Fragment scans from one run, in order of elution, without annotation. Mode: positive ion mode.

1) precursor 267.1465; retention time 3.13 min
```text
99.044|110
123.078|103
155.084|100
173.056|110
173.098|179
189.127|107
191.103|97
209.118|445
231.138|151
237.102|116
249.152|295
251.127|113
265.106|119
265.141|1000
```

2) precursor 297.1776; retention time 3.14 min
```text
165.069|124
189.070|95
211.075|109
223.077|130
223.109|144
237.091|456
238.094|83
239.106|77
251.107|74
251.141|80
261.126|383
262.128|91
279.138|1000
280.142|264
```

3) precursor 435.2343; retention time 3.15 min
```text
93.047|120
105.069|84
107.049|1000
121.040|441
121.066|108
127.039|86
133.064|271
139.049|613
140.057|69
275.090|110
339.130|58
392.133|65
397.125|92
433.210|77
```

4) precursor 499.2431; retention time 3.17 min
```text
107.049|341
108.056|141
149.059|132
221.048|121
229.053|268
230.053|169
247.060|318
265.075|178
298.154|152
337.104|231
496.185|848
496.286|116
496.686|1000
497.188|299
```

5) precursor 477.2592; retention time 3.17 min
```text
107.049|886
129.070|229
133.064|621
149.060|583
157.065|206
173.060|303
177.091|202
189.090|235
201.090|220
213.091|215
321.150|1000
339.159|428
357.172|236
363.158|267
```

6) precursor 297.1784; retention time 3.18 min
```text
105.070|141
107.049|521
108.053|57
113.098|45
133.065|1000
134.067|145
149.062|50
177.091|106
191.106|144
257.245|42
259.171|51
277.153|57
279.138|43
295.165|46
```

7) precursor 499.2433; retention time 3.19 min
```text
107.049|213
108.048|105
177.081|115
181.048|105
229.053|105
247.060|129
248.071|101
265.076|161
337.107|269
338.110|140
496.184|1000
496.689|479
497.187|238
497.276|129
```

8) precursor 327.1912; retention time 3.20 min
```text
122.030|167
131.047|188
133.065|269
137.060|543
138.063|188
151.072|302
163.074|739
189.095|167
203.103|155
233.190|171
239.139|151
251.196|163
295.133|347
325.199|1000
```

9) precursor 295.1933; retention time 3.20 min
```text
107.048|41
121.039|189
133.066|99
137.143|39
139.112|49
257.248|32
273.082|30
275.198|50
277.154|1000
278.156|259
279.159|42
```

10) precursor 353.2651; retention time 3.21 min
```text
108.959|176
121.064|145
133.100|145
151.094|151
203.109|157
237.108|164
251.085|170
266.099|157
268.726|164
307.670|164
333.231|201
351.139|157
351.178|1000
351.223|566
```

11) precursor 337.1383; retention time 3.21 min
```text
145.086|1000
166.086|355
167.092|223
179.003|322
199.097|231
227.091|223
239.130|215
247.109|215
248.161|248
253.112|223
267.056|289
292.189|306
335.146|231
335.181|256
```

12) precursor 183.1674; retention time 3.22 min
```text
108.020|60
110.041|55
137.095|63
138.031|60
139.036|63
139.088|58
146.032|65
153.053|98
154.060|90
156.084|60
156.139|1000
157.141|195
163.112|68
181.048|441
```

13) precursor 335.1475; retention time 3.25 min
```text
105.034|87
106.034|67
123.046|75
149.059|126
160.989|90
163.024|62
179.001|128
230.070|1000
231.077|113
232.065|56
267.055|152
314.057|62
333.159|107
333.207|80
```

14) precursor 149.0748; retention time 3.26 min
```text
85.072|71
94.994|53
95.089|62
104.965|56
105.033|1000
106.038|91
107.051|45
108.052|47
113.984|45
121.029|47
123.045|45
130.053|51
147.120|67
```

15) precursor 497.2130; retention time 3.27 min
```text
127.038|71
151.039|1000
152.042|88
153.054|78
154.060|76
169.049|312
185.080|306
186.084|70
211.061|90
253.066|88
289.144|80
295.081|286
313.092|538
337.100|101
```

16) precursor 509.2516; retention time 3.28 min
```text
140.047|46
153.054|74
181.049|1000
182.054|129
199.060|131
262.166|58
265.143|46
267.118|127
268.128|46
275.126|53
325.090|91
343.102|250
344.102|58
345.111|43
```

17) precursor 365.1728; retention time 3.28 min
```text
109.098|397
113.101|414
195.100|776
209.089|431
217.146|449
219.105|414
243.096|862
246.088|517
258.154|414
299.057|431
327.233|449
329.178|483
337.652|500
363.174|1000
```

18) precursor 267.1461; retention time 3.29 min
```text
99.086|267
127.077|475
182.072|287
187.099|277
190.064|287
191.068|297
191.105|356
205.083|277
209.129|267
233.193|396
245.046|1000
249.116|475
249.144|317
265.141|732
```

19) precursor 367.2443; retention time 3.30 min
```text
167.069|82
187.079|51
191.087|62
251.125|231
265.138|55
285.169|42
293.136|85
309.169|166
331.184|48
349.169|92
349.201|45
365.135|1000
365.191|192
365.228|133
```

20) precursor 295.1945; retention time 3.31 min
```text
121.040|61
259.144|34
277.155|1000
278.158|179
```

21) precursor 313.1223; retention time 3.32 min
```text
105.033|241
108.020|165
135.112|107
141.091|88
149.059|1000
151.039|814
152.041|326
182.061|110
209.117|113
222.116|85
253.070|140
295.084|232
296.162|131
311.143|137
```

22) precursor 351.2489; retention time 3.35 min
```text
137.056|443
139.041|414
197.065|428
229.106|400
235.092|714
250.103|400
290.099|400
293.138|500
317.157|500
317.190|500
333.204|471
334.205|486
349.128|586
349.201|1000
```

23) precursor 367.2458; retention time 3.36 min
```text
92.056|69
133.063|61
137.058|63
158.088|69
185.121|61
186.067|61
199.069|66
205.120|61
227.112|66
243.098|132
251.063|76
251.126|135
365.135|1000
365.194|431
```

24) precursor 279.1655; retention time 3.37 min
```text
107.049|320
129.071|172
135.044|168
149.022|187
181.064|212
182.076|187
199.074|232
211.074|847
212.077|384
223.080|222
225.092|478
232.169|1000
233.168|202
237.093|409
```

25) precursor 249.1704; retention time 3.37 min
```text
97.065|724
105.069|724
129.032|759
133.061|793
143.072|828
147.116|724
153.090|828
157.069|862
163.112|724
165.089|1000
171.107|828
177.036|759
191.106|828
238.107|759
```

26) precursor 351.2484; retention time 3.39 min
```text
109.066|188
121.073|257
135.045|195
139.076|201
221.067|188
235.093|1000
275.126|201
293.134|750
294.137|250
331.150|229
333.197|403
336.200|188
349.164|222
349.201|535
```

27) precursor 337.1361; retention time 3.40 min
```text
121.062|91
123.076|98
154.056|84
161.097|87
165.071|95
173.017|105
190.122|91
191.151|102
192.090|87
215.086|95
222.072|113
236.056|98
319.234|116
335.181|1000
```

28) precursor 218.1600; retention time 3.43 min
```text
101.060|119
111.044|237
112.046|44
129.055|187
130.058|35
138.042|32
147.061|34
183.102|143
201.112|1000
202.117|77
```

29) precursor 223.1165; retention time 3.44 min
```text
95.087|614
103.053|568
109.031|1000
123.039|500
133.102|523
139.119|614
143.084|614
152.071|568
161.104|500
179.109|659
181.043|500
197.132|545
207.139|864
221.155|523
```

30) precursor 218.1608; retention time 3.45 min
```text
90.883|54
101.059|79
106.042|48
111.043|221
112.047|72
129.055|240
137.094|46
141.013|40
156.159|40
165.092|56
183.102|146
201.112|1000
202.115|227
203.021|59
```

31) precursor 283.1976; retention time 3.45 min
```text
107.048|1000
108.053|81
113.060|61
119.047|65
133.065|155
145.065|83
147.084|128
161.130|63
187.113|90
189.128|169
223.093|74
247.135|119
265.136|137
281.158|133
```

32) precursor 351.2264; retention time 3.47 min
```text
111.042|205
127.038|273
170.055|227
171.065|909
172.058|220
181.132|250
209.116|303
210.071|227
221.085|288
225.113|545
253.110|250
348.191|212
349.162|439
349.196|1000
```

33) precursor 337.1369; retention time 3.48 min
```text
105.067|370
128.049|272
131.065|272
133.024|309
147.084|358
153.093|321
159.077|296
219.087|333
253.071|284
255.128|346
277.138|284
283.125|346
335.147|272
335.183|1000
```

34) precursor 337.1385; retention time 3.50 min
```text
130.061|104
149.139|109
153.051|118
181.083|145
188.095|131
207.076|109
218.164|104
231.015|109
241.086|113
287.963|109
299.129|109
301.174|195
334.176|113
335.184|1000
```

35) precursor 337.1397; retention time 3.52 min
```text
155.101|151
156.057|151
209.152|144
222.123|144
236.077|144
242.109|199
265.133|157
282.095|151
293.081|157
318.174|157
319.195|144
322.207|157
335.145|289
335.181|1000
```

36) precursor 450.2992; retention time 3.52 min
```text
125.099|700
155.086|675
187.023|625
249.144|725
259.123|625
265.081|625
274.134|675
291.127|975
343.675|675
346.200|700
364.718|650
417.245|675
435.264|1000
448.271|825
```

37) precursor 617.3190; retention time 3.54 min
```text
107.049|285
254.125|182
279.104|212
283.169|340
325.068|236
337.106|255
339.133|194
340.132|218
358.140|273
389.236|188
548.226|243
614.246|649
614.756|1000
615.246|509
```

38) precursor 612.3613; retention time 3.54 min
```text
97.028|117
107.049|482
133.049|188
145.049|108
283.168|1000
284.171|263
295.100|195
301.180|208
307.170|572
308.172|177
325.176|120
349.173|143
361.179|251
379.192|204
```

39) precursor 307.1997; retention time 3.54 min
```text
105.069|143
107.050|664
115.053|137
121.064|132
131.049|1000
133.065|345
147.080|178
153.070|137
158.075|132
159.079|231
173.097|342
187.111|348
213.126|213
289.147|117
```

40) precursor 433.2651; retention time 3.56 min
```text
107.048|282
121.065|79
131.049|258
147.081|79
149.059|125
173.056|83
173.094|79
187.111|168
189.128|133
307.169|1000
308.173|267
349.182|199
361.179|189
362.182|80
```

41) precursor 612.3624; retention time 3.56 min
```text
107.049|467
108.054|122
115.040|134
133.050|287
150.078|193
283.168|1000
284.171|551
295.102|271
301.177|122
307.169|526
308.176|237
349.179|287
361.178|209
609.234|125
```

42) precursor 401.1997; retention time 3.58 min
```text
167.072|584
205.086|184
217.085|611
245.138|350
247.094|213
248.080|213
265.086|186
323.129|186
330.109|597
331.117|249
351.122|427
371.147|256
383.149|1000
384.154|297
```

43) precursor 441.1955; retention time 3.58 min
```text
173.108|394
179.079|394
197.089|379
205.089|379
212.067|440
217.041|409
233.076|1000
235.082|500
362.117|455
365.109|394
438.256|803
439.187|530
439.223|485
439.255|515
```

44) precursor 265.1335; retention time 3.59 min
```text
102.048|117
115.055|315
128.063|134
145.065|311
156.058|115
173.060|745
174.062|121
190.062|360
191.066|123
203.072|130
205.086|1000
206.089|198
217.085|247
223.093|151
```

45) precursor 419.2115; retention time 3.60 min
```text
145.063|272
167.069|278
173.058|291
190.062|339
205.086|1000
208.054|154
217.086|463
235.096|488
236.098|152
247.093|185
265.106|374
330.109|175
331.113|350
383.147|368
```

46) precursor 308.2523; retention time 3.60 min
```text
122.060|1000
123.067|337
136.077|561
137.081|365
148.075|411
179.126|262
190.157|271
192.140|654
193.122|346
193.152|290
247.070|439
273.184|365
290.215|683
291.195|355
```

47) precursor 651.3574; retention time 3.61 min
```text
107.050|56
203.037|42
221.049|84
239.057|34
334.130|129
335.133|50
337.105|126
337.141|1000
338.106|52
338.144|212
339.150|53
491.208|86
491.707|108
492.211|77
```

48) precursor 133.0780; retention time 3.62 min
```text
94.041|172
103.050|164
105.069|1000
106.072|207
107.048|379
108.058|172
113.961|164
115.054|172
118.044|164
131.049|379
131.084|353
```

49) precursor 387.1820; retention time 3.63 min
```text
167.068|219
178.074|284
205.065|223
215.068|227
291.103|241
305.081|230
319.095|428
337.106|1000
339.122|450
351.122|586
357.131|500
359.150|248
369.131|953
370.136|388
```

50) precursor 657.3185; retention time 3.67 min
```text
107.048|127
109.063|101
131.082|90
133.065|175
175.076|99
181.050|1000
182.050|150
193.121|88
199.060|138
237.150|97
343.102|569
344.106|115
363.152|85
415.136|127
```

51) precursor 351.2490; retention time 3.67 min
```text
112.090|146
113.039|165
135.047|158
141.067|146
151.095|171
155.072|158
177.123|146
179.111|152
180.140|152
183.106|196
183.135|139
195.124|152
221.114|139
349.199|1000
```

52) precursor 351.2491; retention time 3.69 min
```text
140.082|150
156.074|144
191.111|144
208.070|168
263.101|162
272.100|144
311.129|144
314.255|144
325.147|144
333.202|216
335.187|150
347.797|144
349.160|257
349.197|1000
```

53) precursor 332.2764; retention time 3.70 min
```text
105.034|213
121.066|67
137.060|81
149.060|1000
150.061|266
152.042|69
155.109|86
211.173|127
253.123|74
261.184|81
270.080|105
279.191|132
296.193|72
297.207|74
```

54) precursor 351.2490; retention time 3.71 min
```text
165.083|100
193.113|153
197.115|100
222.138|100
248.095|100
249.144|124
272.100|100
275.172|100
286.177|112
333.246|100
335.217|178
348.750|100
349.168|228
349.198|1000
```

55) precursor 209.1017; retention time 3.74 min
```text
99.043|186
105.033|376
105.075|60
121.064|225
123.117|56
147.113|82
149.059|1000
150.060|97
153.092|84
158.018|58
165.133|60
167.090|58
177.055|173
181.086|121
```

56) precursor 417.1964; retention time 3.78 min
```text
103.054|186
115.055|242
163.078|205
167.070|345
181.051|432
191.068|1000
192.075|239
219.101|216
263.092|208
263.128|201
367.243|167
383.208|174
385.125|220
387.142|205
```

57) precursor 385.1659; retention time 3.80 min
```text
153.055|364
209.120|128
245.076|199
323.092|1000
325.101|124
338.113|146
339.120|205
351.119|159
355.118|386
356.118|152
357.133|247
367.117|132
369.134|210
383.163|155
```

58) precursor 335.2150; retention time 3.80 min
```text
105.037|510
141.090|574
150.063|893
152.066|532
192.103|532
221.076|532
263.204|510
272.077|595
281.014|489
290.086|893
314.110|744
315.073|532
333.168|1000
333.201|723
```

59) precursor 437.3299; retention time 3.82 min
```text
119.090|532
137.058|532
143.104|702
177.068|574
210.072|617
225.106|511
242.146|574
255.122|511
299.068|574
326.141|553
339.240|574
401.261|851
431.226|532
435.249|1000
```

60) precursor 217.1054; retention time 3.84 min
```text
105.033|628
105.067|657
123.083|600
126.099|743
135.114|571
144.042|657
145.109|600
153.125|1000
163.124|771
181.126|657
197.037|628
200.151|657
203.129|628
210.016|600
```

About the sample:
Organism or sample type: Homo sapiens
Acquired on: maXis
Material: skin swab
Title: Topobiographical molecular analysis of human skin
